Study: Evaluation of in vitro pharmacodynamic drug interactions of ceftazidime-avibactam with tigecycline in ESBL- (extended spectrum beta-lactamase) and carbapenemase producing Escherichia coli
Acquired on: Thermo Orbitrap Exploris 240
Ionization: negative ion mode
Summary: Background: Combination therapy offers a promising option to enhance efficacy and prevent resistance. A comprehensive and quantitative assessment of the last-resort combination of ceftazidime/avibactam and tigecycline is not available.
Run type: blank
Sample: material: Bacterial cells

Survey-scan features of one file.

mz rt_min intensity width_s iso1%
156.8951 15.46 8.8e4 32 -
161.8943 15.46 6.9e4 22 -
145.0522 15.46 6.2e4 7 -
61.0182 15.47 1.8e6 4 -
83.0252 15.47 7.0e5 3 -
240.8710 15.48 2.4e5 36 -
234.8724 15.48 1.6e5 36 -
132.8680 15.49 1.3e6 19 -
141.0171 15.49 1.2e6 4 -
238.8703 15.49 1.9e5 32 -
237.8714 15.49 1.6e5 35 -
159.8941 15.49 9.9e4 11 -
170.8335 15.50 8.2e5 2 -
136.8633 15.50 3.2e5 2 -
162.8937 15.50 1.8e5 28 -
236.8708 15.50 1.1e5 29 -
83.0252 15.53 7.4e5 2 -
242.8729 15.53 1.0e5 29 -
61.0182 15.54 1.7e6 4 -
164.8957 15.54 7.2e4 28 -
141.0171 15.55 1.2e6 3 -
145.0523 15.55 6.9e4 9 -
107.0365 15.55 6.2e4 6 -
136.0518 15.55 5.8e4 9 -
83.0252 15.56 8.7e5 7 -
239.8717 15.56 9.4e4 31 -
136.8634 15.62 2.9e5 4 -
61.0206 15.62 5.7e4 7 -
141.0171 15.67 1.2e6 7 -
83.0252 15.67 9.8e5 3 -
106.0412 15.67 7.7e5 2 -
170.8335 15.67 7.0e5 4 -
65.0146 15.67 6.4e5 12 -
136.8634 15.71 3.0e5 6 -
141.0171 15.72 1.2e6 3 -
106.0412 15.72 3.3e5 2 -
107.0365 15.73 6.5e4 5 -
61.0182 15.74 1.8e6 9 -
132.8680 15.75 1.1e6 18 -
83.0252 15.75 9.0e5 11 -
